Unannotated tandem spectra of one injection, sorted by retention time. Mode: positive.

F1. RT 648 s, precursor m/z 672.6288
672.6304 [999] 670.4689 [141] 668.5470 [157] 615.5332 [150] 495.5608 [131] 438.5086 [223] 382.7613 [127] 293.1566 [124] 277.2166 [157] 246.2301 [150] 200.0936 [124] 184.0738 [378] 183.1452 [143] 173.1520 [155] 133.1029 [134] 124.1034 [134] 120.9658 [136] 108.0803 [148]

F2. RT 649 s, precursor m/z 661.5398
661.5387 [999] 659.7151 [91] 547.3730 [124] 546.3865 [152] 510.5632 [104] 438.5022 [229] 389.3498 [81] 360.2508 [89] 348.2974 [82] 321.2688 [77] 309.2833 [77] 282.2898 [86] 265.2809 [78] 264.2687 [203] 260.2512 [79] 258.2796 [86] 166.0954 [77] 149.0785 [83]

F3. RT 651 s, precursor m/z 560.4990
560.5029 [999] 558.5941 [57] 462.2941 [39] 445.3642 [54] 438.5056 [45] 396.4254 [44] 368.8877 [39] 311.7060 [57] 290.1741 [39] 286.3007 [39] 284.2976 [87] 270.3122 [47] 258.2084 [40] 177.1631 [47] 137.1411 [47] 137.0969 [39] 124.1007 [44] 111.0802 [44]

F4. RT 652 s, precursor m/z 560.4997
560.4982 [999] 558.4432 [35] 557.5491 [42] 545.5584 [36] 521.1198 [40] 516.8315 [34] 484.2075 [41] 450.4211 [36] 380.2047 [36] 310.3105 [34] 290.1678 [53] 284.2911 [58] 282.0849 [35] 279.1580 [35] 207.2123 [48] 163.0015 [37] 123.1172 [43] 95.0845 [35]

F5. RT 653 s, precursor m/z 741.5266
741.5262 [999] 739.6324 [102] 738.8751 [91] 738.7872 [116] 682.5042 [208] 681.5107 [170] 603.7208 [90] 601.5123 [187] 461.2793 [112] 439.5020 [129] 438.5009 [129] 381.3027 [98] 379.2815 [137] 364.2497 [111] 363.2445 [116] 319.2259 [104] 164.0091 [89] 124.9991 [101]

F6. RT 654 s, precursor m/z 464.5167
464.5179 [999] 462.4980 [112] 462.4594 [141] 429.3526 [116] 425.4514 [110] 424.4553 [128] 424.3300 [149] 422.4731 [124] 416.2695 [112] 407.1463 [133] 403.2491 [139] 284.2191 [122] 270.3073 [198] 244.2617 [122] 214.2122 [143] 181.0977 [116] 132.1044 [147] 118.0860 [114]

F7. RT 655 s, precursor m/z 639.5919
639.5950 [999] 604.6235 [136] 603.6312 [198] 370.3076 [126] 342.3619 [118] 341.4046 [180] 341.3549 [219] 337.3282 [314] 286.3491 [149] 265.2422 [145] 264.3151 [130] 257.3090 [122] 227.2834 [118] 165.1831 [147] 163.1692 [145] 149.1562 [114] 111.1346 [124] 95.0970 [118]

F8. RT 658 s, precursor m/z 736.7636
734.8106 [90] 665.6682 [140] 664.6548 [172] 663.6534 [175] 607.5720 [338] 552.5029 [133] 551.4964 [281] 315.3736 [90] 297.2854 [87] 283.3506 [99] 255.3042 [88] 246.2849 [91] 185.1260 [87] 184.1833 [112] 184.1271 [999] 184.0943 [95] 137.1035 [87] 61.9257 [96]

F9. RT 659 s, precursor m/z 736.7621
734.7941 [108] 664.7517 [108] 664.6805 [162] 663.6523 [226] 609.5830 [111] 608.6295 [91] 608.5790 [125] 607.5688 [268] 551.4937 [218] 496.4076 [118] 469.5273 [89] 404.8574 [95] 313.3183 [88] 263.3204 [91] 185.1330 [283] 184.1284 [999] 164.0550 [101] 133.1310 [101]

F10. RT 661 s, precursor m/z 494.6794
494.6830 [999] 492.7074 [60] 491.8208 [58] 478.7264 [73] 450.8276 [53] 440.3990 [69] 436.8723 [90] 429.0581 [77] 389.0503 [128] 356.3315 [66] 329.3615 [82] 273.8109 [82] 273.3407 [69] 242.2393 [86] 241.7692 [53] 188.0944 [68] 137.1709 [65] 109.1360 [66]

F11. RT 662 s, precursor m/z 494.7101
492.6864 [603] 492.6025 [672] 492.5320 [654] 491.6896 [827] 491.4472 [672] 487.4008 [568] 478.6780 [637] 441.7109 [827] 422.3728 [568] 418.8745 [517] 391.2029 [861] 365.1718 [585] 346.4067 [999] 281.8471 [947] 179.2021 [775] 169.1955 [723] 161.1451 [947] 112.1453 [947]

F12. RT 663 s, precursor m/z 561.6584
561.6599 [999] 559.7542 [73] 559.5423 [82] 558.6193 [70] 546.7573 [73] 545.3914 [79] 539.5709 [72] 522.7241 [75] 508.3025 [70] 492.2372 [118] 449.4978 [145] 447.5156 [93] 280.3430 [77] 262.3280 [273] 197.0636 [73] 184.8888 [105] 123.1572 [79] 109.1364 [98]

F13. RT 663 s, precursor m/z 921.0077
665.6645 [305] 664.6584 [394] 663.6567 [999] 608.5859 [311] 607.5743 [190] 261.2049 [231] 260.2380 [114] 260.2162 [186] 259.2330 [117] 258.2842 [213] 258.2168 [231] 257.2342 [195] 257.2099 [273] 256.2207 [148] 256.1883 [152] 255.1988 [150] 255.1689 [119] 106.8947 [121]

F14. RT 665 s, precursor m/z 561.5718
561.5717 [999] 559.6632 [35] 559.5551 [39] 558.6666 [29] 473.4686 [29] 466.2596 [30] 448.4495 [44] 284.3378 [115] 283.3189 [30] 282.2826 [29] 280.9815 [32] 280.3044 [78] 250.2874 [30] 195.1549 [28] 171.1593 [30] 149.1229 [45] 137.1554 [33] 133.1024 [34]

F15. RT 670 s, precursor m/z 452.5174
452.5164 [999] 448.1213 [77] 433.1630 [50] 366.3420 [70] 364.8483 [36] 362.3088 [77] 353.2627 [75] 326.1927 [98] 322.3091 [57] 315.2255 [66] 254.3138 [85] 254.2884 [46] 242.2900 [59] 242.2436 [50] 214.2473 [93] 207.1296 [71] 200.2110 [50] 198.2190 [47]

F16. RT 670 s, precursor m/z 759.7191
757.5327 [49] 680.4127 [84] 621.9127 [51] 608.8997 [45] 606.1854 [45] 437.7756 [76] 433.3864 [51] 392.3539 [189] 391.3505 [437] 385.3309 [90] 313.2663 [49] 254.8339 [77] 185.0734 [105] 184.0727 [999] 176.0959 [50] 169.0847 [48] 163.1515 [71] 98.9888 [47]

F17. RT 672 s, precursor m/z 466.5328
466.5334 [999] 464.5577 [86] 464.5278 [84] 464.3156 [91] 450.9870 [57] 429.2744 [64] 393.1505 [64] 375.8032 [92] 312.3204 [71] 272.8870 [55] 272.8607 [131] 272.2930 [69] 258.2787 [79] 244.2600 [87] 242.2811 [155] 240.2336 [91] 177.1604 [86] 95.0846 [111]

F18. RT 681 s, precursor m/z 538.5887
538.5884 [999] 536.6084 [232] 536.4810 [44] 522.5713 [50] 522.5220 [74] 521.5747 [54] 520.5803 [48] 482.5243 [55] 286.3077 [98] 284.2896 [146] 283.3197 [122] 282.3125 [222] 271.3219 [50] 269.2990 [39] 266.2817 [38] 257.2668 [39] 256.2613 [107] 254.2801 [144]

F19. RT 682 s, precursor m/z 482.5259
482.5245 [999] 480.5458 [396] 480.5072 [140] 464.5206 [222] 462.7198 [51] 375.7787 [51] 328.3705 [54] 283.3140 [66] 282.3120 [106] 268.2887 [54] 258.2771 [99] 256.2575 [87] 254.2815 [312] 243.2057 [51] 226.2498 [137] 201.7600 [54] 128.1383 [48] 127.0852 [54]

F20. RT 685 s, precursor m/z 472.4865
472.4871 [999] 470.5238 [48] 469.5522 [86] 460.0664 [53] 452.5034 [43] 341.3059 [43] 240.2647 [45] 209.0421 [42] 208.0332 [42] 148.1113 [52] 137.1366 [45] 137.0971 [43] 133.1025 [63] 124.0854 [43] 120.0839 [56] 118.0861 [45] 113.0985 [50] 107.0874 [55]

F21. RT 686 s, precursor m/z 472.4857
472.4857 [999] 470.5417 [65] 470.3332 [31] 469.5395 [93] 451.4980 [31] 423.6754 [32] 386.7094 [37] 302.2646 [37] 299.0970 [41] 289.1837 [32] 287.1456 [33] 248.8687 [34] 248.2138 [31] 193.0064 [42] 189.1651 [38] 137.0551 [30] 124.0875 [34] 75.0471 [31]

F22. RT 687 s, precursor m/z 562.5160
562.5125 [999] 559.5811 [100] 559.4693 [120] 520.5759 [114] 301.1528 [85] 298.3033 [88] 285.2956 [127] 284.2925 [458] 267.3139 [123] 256.2586 [87] 254.3137 [78] 162.1020 [82] 149.0173 [89] 128.0668 [88] 125.0810 [82] 124.0896 [102] 123.1019 [113] 112.1091 [91]

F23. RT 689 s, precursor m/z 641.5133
641.5116 [999] 637.6821 [153] 637.5315 [135] 520.6066 [127] 384.3139 [123] 382.3757 [127] 339.2903 [115] 316.3211 [121] 311.2931 [127] 288.3162 [121] 286.3047 [164] 283.2617 [349] 271.3236 [141] 265.2638 [129] 264.2780 [143] 172.1253 [119] 120.0862 [127] 101.0524 [123]

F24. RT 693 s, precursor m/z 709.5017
643.5104 [358] 642.5125 [333] 641.5125 [981] 607.4077 [246] 510.5598 [637] 466.5370 [409] 409.3332 [246] 380.3193 [206] 327.2878 [206] 325.2183 [402] 301.2715 [206] 284.2641 [500] 283.2654 [999] 267.2306 [224] 204.1376 [224] 184.0747 [239] 176.1573 [243] 147.0831 [232]

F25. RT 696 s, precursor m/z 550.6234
550.6299 [645] 548.6136 [220] 534.5556 [229] 510.5624 [268] 492.5487 [350] 483.5154 [155] 465.5260 [145] 464.5187 [436] 284.2948 [261] 282.3142 [969] 270.3118 [349] 270.2824 [288] 268.3035 [225] 256.2625 [189] 255.2811 [161] 254.2832 [999] 226.2530 [277] 157.1748 [127]

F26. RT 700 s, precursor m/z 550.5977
548.5692 [110] 534.5634 [209] 493.5511 [123] 492.5604 [153] 476.1163 [99] 465.5313 [117] 464.5162 [291] 311.2904 [102] 284.2984 [228] 283.3086 [133] 282.3145 [999] 270.2790 [176] 268.2983 [327] 255.2849 [133] 254.3174 [99] 254.2832 [417] 226.2549 [274] 107.0493 [127]

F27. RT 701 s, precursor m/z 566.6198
566.6192 [186] 564.6265 [124] 520.5740 [171] 510.5598 [209] 328.3171 [177] 312.3200 [119] 310.3057 [116] 300.2866 [348] 286.3102 [155] 285.2958 [184] 284.2933 [343] 283.3154 [343] 282.3141 [999] 282.2777 [441] 269.3006 [114] 264.2697 [227] 254.2843 [215] 240.2727 [147]

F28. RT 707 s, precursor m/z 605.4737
605.4747 [999] 603.5671 [144] 602.6106 [158] 520.5800 [626] 461.3599 [222] 452.4851 [142] 405.2935 [373] 384.3232 [194] 383.3135 [302] 295.1973 [160] 283.3183 [199] 282.3142 [709] 280.2983 [274] 266.2896 [181] 199.1545 [203] 183.1685 [181] 125.0835 [146] 111.0906 [151]

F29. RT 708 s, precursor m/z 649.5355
649.5363 [999] 613.5826 [126] 521.5941 [130] 466.5282 [165] 331.6866 [126] 310.2792 [166] 284.2869 [165] 283.3153 [201] 282.3124 [455] 282.2746 [231] 280.2652 [128] 268.2961 [183] 264.2672 [461] 254.2737 [118] 252.2605 [126] 238.1891 [118] 170.1952 [140] 135.1026 [116]

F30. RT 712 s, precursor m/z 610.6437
608.6681 [126] 607.4843 [112] 554.5854 [155] 538.5994 [141] 522.5930 [138] 521.5903 [179] 520.5774 [310] 493.5446 [126] 492.5427 [295] 297.3417 [102] 283.3167 [215] 282.3117 [999] 268.2990 [116] 266.2772 [90] 254.2784 [90] 251.7926 [89] 157.0818 [97] 124.0870 [152]

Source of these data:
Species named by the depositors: Pseudomonas aeruginosa group
Instrument: maXis
Study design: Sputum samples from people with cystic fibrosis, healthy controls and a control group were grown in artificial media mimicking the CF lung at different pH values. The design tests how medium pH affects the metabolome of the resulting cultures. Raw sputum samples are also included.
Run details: material: sputum (uncultured); health: cystic fibrosis
Title: WinCF pH Experiments
